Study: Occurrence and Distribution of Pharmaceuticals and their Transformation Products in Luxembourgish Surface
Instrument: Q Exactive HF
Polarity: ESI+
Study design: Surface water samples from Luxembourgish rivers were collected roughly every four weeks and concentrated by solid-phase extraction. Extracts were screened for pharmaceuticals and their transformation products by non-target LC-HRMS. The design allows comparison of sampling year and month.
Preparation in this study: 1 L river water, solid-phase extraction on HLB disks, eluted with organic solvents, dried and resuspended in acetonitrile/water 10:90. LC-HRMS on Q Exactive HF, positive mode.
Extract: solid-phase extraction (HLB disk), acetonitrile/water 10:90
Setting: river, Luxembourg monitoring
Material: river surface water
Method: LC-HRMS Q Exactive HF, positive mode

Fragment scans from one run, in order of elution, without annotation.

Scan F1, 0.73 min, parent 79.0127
{"mzs": [63.9979,61.0109,62.0187,62.9902], "intensities": [100.0,34.0,8.5,3.5]}

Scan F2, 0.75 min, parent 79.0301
{"mzs": [63.9979,61.0109,62.0187,62.9901], "intensities": [100.0,32.6,8.0,3.8]}

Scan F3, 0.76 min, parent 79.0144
{"mzs": [63.9979,61.0109,62.0187,62.9901], "intensities": [100.0,33.5,8.6,3.5]}

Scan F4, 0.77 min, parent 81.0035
{"mzs": [65.9937,63.0066,64.0145,64.9859], "intensities": [100.0,35.3,8.1,3.5]}

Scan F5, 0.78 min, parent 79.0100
{"mzs": [63.9979,61.0109,62.0187,62.9901], "intensities": [100.0,33.2,7.8,3.5]}

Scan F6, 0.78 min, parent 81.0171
{"mzs": [81.0171,65.9937,63.0066,64.0145,64.9859], "intensities": [100.0,62.9,22.1,5.3,2.3]}

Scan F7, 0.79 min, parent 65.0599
{"mzs": [55.9890,54.5053,52.9234], "intensities": [100.0,96.5,92.1]}

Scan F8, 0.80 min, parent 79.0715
{"mzs": [63.9979,61.0109,62.0187,62.9901], "intensities": [100.0,33.7,8.5,3.5]}

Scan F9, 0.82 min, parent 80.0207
{"mzs": [80.0246,80.0217,63.9979,65.0012,64.9975,62.0142,62.0104,63.0220,63.0181,62.9901], "intensities": [100.0,37.7,36.5,30.3,24.5,21.7,8.3,5.5,2.0,1.2]}

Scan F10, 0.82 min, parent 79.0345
{"mzs": [63.9979,61.0109,62.0187,62.9901], "intensities": [100.0,34.6,8.6,3.6]}

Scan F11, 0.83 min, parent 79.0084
{"mzs": [63.9979,61.0109,62.0187,62.9902], "intensities": [100.0,33.1,7.9,3.4]}

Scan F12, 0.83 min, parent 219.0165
{"mzs": [159.0134,144.9978,219.0170,130.9821,173.0291], "intensities": [100.0,28.7,10.5,7.1,3.6]}

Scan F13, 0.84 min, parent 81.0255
{"mzs": [65.9937,63.0067,64.0145,64.9859], "intensities": [100.0,36.6,8.6,3.8]}

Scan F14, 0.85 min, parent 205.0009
{"mzs": [190.9855,144.9978,130.9821,205.0013,61.0109,176.9699,116.9664,162.9543,159.0135], "intensities": [100.0,63.0,43.3,18.9,16.2,13.4,7.2,4.2,3.1]}

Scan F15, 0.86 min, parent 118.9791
{"mzs": [91.0545,104.9636,90.9479,72.9373,56.9425,117.0702], "intensities": [100.0,13.0,9.2,6.2,3.6,3.0]}

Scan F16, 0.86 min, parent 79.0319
{"mzs": [63.9979,61.0109,62.0187,62.9901], "intensities": [100.0,33.5,8.4,3.5]}

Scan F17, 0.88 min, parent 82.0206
{"mzs": [82.0206,65.9938,66.9971,64.0100,65.0179], "intensities": [100.0,34.2,27.8,21.6,4.7]}

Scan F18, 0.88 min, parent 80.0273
{"mzs": [80.0245,63.9979,65.0012,64.9975,62.0142,62.0104,63.0220,63.0181,62.9901], "intensities": [100.0,35.4,30.0,23.4,21.6,8.2,4.8,1.9,1.3]}

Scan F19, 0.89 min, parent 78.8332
{"mzs": [63.9979,61.0109,62.0187,62.9901], "intensities": [100.0,34.2,8.8,3.7]}

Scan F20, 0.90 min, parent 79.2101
{"mzs": [63.9979,61.0109,62.0187,62.9901], "intensities": [100.0,33.0,8.6,3.5]}

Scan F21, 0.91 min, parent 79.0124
{"mzs": [63.9979,61.0109,62.0187,62.9902], "intensities": [100.0,34.3,8.4,3.6]}

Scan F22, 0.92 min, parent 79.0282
{"mzs": [63.9979,61.0109,62.0187,62.9901], "intensities": [100.0,33.6,8.2,3.5]}

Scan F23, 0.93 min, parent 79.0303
{"mzs": [63.9979,61.0109,62.0187,62.9901], "intensities": [100.0,33.7,8.5,3.5]}

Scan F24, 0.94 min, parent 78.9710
{"mzs": [63.9979,61.0109,62.0187,62.9901], "intensities": [100.0,33.3,8.1,3.4]}

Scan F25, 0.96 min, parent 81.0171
{"mzs": [81.0172,65.9937,63.0067,64.0145,64.9859], "intensities": [100.0,60.5,21.3,5.1,2.1]}

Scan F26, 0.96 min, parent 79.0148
{"mzs": [63.9979,61.0109,62.0187,62.9901], "intensities": [100.0,33.2,8.4,3.3]}

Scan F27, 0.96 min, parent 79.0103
{"mzs": [63.9979,61.0109,62.0187,62.9901], "intensities": [100.0,33.1,7.9,3.5]}

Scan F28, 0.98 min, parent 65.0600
{"mzs": [55.5751,53.7663,62.0067,61.8111,50.5225,52.6385], "intensities": [100.0,98.9,95.0,88.5,86.9,78.2]}

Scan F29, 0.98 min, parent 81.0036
{"mzs": [65.9937,63.0067,64.0145,64.9859], "intensities": [100.0,35.5,8.1,3.5]}

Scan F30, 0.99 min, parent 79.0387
{"mzs": [63.9979,61.0109,62.0187,62.9901], "intensities": [100.0,33.3,8.2,3.6]}

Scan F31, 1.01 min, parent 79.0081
{"mzs": [63.9979,61.0109,62.0187,62.9902], "intensities": [100.0,32.7,8.5,3.4]}

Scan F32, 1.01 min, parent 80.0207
{"mzs": [80.0246,80.0217,63.9979,65.0012,64.9975,62.0142,62.0104,63.0220,63.0181,62.9901], "intensities": [100.0,38.0,35.9,29.9,23.9,22.8,8.3,5.2,1.9,1.2]}

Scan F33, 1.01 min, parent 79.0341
{"mzs": [63.9980,61.0109,62.0187,62.9902], "intensities": [100.0,33.4,8.5,3.4]}

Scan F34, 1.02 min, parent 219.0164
{"mzs": [159.0134,144.9977,219.0168,130.9821,173.0291,116.9663,61.0109], "intensities": [100.0,30.3,11.5,8.1,3.3,3.2,3.2]}

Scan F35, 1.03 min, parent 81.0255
{"mzs": [65.9937,63.0066,64.0145,64.9859], "intensities": [100.0,35.6,8.0,3.6]}

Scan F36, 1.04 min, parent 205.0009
{"mzs": [190.9855,144.9977,130.9821,205.0012,61.0109,176.9698,116.9664,162.9542,159.0133], "intensities": [100.0,62.0,42.0,19.3,17.3,13.7,7.1,4.2,3.2]}

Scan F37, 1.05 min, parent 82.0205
{"mzs": [82.0206,65.9938,66.9971,64.0100,65.0179,64.9859], "intensities": [100.0,31.0,26.4,20.0,4.7,1.1]}

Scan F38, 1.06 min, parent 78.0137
{"mzs": [62.9902,63.9980,78.0136,61.0109,62.0187], "intensities": [100.0,49.5,29.1,20.5,3.9]}

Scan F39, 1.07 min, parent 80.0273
{"mzs": [80.0245,63.9979,65.0011,64.9975,62.0142,62.0104,63.0220,63.0181,62.9901], "intensities": [100.0,34.8,30.2,23.9,21.6,8.1,4.7,1.9,1.1]}

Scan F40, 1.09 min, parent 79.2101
{"mzs": [63.9979,61.0109,62.0187,62.9901], "intensities": [100.0,33.1,8.6,3.8]}

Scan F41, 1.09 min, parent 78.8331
{"mzs": [63.9979,61.0109,62.0187,62.9902], "intensities": [100.0,33.3,8.5,3.6]}

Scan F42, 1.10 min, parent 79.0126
{"mzs": [63.9979,61.0109,62.0187,62.9901], "intensities": [100.0,34.1,8.4,3.5]}

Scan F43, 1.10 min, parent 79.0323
{"mzs": [63.9979,61.0109,62.0187,62.9901], "intensities": [100.0,33.2,8.3,3.6]}

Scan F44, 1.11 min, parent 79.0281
{"mzs": [63.9979,61.0109,62.0187,62.9901], "intensities": [100.0,32.3,8.1,3.7]}

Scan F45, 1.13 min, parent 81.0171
{"mzs": [81.0172,65.9937,63.0067,64.0145,64.9859], "intensities": [100.0,60.9,22.0,5.3,2.3]}

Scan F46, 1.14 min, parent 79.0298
{"mzs": [63.9979,61.0108,62.0187,62.9901], "intensities": [100.0,33.7,8.1,3.6]}

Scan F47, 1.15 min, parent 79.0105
{"mzs": [63.9979,61.0109,62.0187,62.9901], "intensities": [100.0,34.2,8.4,3.6]}

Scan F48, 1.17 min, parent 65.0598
{"mzs": [55.0006], "intensities": [100.0]}

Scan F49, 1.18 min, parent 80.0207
{"mzs": [80.0246,80.0217,63.9979,65.0012,64.9975,62.0142,62.0104,63.0220,63.0181,62.9901], "intensities": [100.0,38.0,34.5,29.3,23.2,21.8,8.5,4.8,1.8,1.2]}

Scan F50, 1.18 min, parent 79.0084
{"mzs": [63.9979,61.0108,62.0187,62.9901], "intensities": [100.0,33.4,7.7,3.6]}

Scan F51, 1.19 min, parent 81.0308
{"mzs": [65.9937,63.0066,64.0145,64.9859], "intensities": [100.0,36.1,8.5,3.8]}

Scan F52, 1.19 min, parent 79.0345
{"mzs": [63.9979,61.0108,62.0187,62.9901], "intensities": [100.0,33.7,8.2,3.6]}

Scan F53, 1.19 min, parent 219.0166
{"mzs": [159.0133,144.9976,219.0167,130.9820,173.0290,116.9663], "intensities": [100.0,30.6,11.0,7.7,3.6,3.0]}

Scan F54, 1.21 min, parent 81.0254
{"mzs": [65.9937,63.0066,64.0145,64.9859], "intensities": [100.0,35.7,8.4,3.8]}

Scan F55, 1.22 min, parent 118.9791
{"mzs": [91.0544,104.9635,90.9479,72.9373,56.9425,117.0701,102.9478], "intensities": [100.0,13.7,9.6,5.6,4.7,4.3,3.0]}

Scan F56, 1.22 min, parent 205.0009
{"mzs": [190.9854,144.9977,130.9820,205.0011,61.0109,176.9698,116.9663,159.0134,162.9542], "intensities": [100.0,62.0,41.1,18.0,16.1,14.1,7.0,3.7,3.6]}

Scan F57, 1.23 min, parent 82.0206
{"mzs": [82.0206,65.9937,66.9971,64.0100,65.0179,64.9859], "intensities": [100.0,33.2,28.1,20.6,4.8,1.1]}

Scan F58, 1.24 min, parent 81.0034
{"mzs": [65.9937,63.0066,64.0145,64.9859], "intensities": [100.0,36.2,8.5,3.7]}

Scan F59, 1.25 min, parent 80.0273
{"mzs": [80.0246,63.9979,65.0012,64.9975,62.0142,62.0104,63.0220,63.0181,62.9901], "intensities": [100.0,35.6,30.5,24.8,22.4,8.1,5.0,1.9,1.2]}

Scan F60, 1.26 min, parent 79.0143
{"mzs": [63.9979,61.0109,62.0187,62.9901], "intensities": [100.0,33.8,8.3,3.5]}

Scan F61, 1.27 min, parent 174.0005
{"mzs": [160.0137,116.9664,159.0135,159.9849,130.9821,131.9535,145.9971,131.9818,117.9663,157.9971,132.0810,144.9977], "intensities": [100.0,16.8,15.3,15.2,9.8,9.3,8.0,7.9,5.8,5.1,5.1,3.5]}

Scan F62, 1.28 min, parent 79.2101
{"mzs": [63.9979,61.0109,62.0187,62.9901], "intensities": [100.0,33.5,8.1,3.6]}

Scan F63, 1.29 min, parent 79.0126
{"mzs": [63.9979,61.0109,62.0187,62.9902], "intensities": [100.0,33.1,8.6,3.4]}
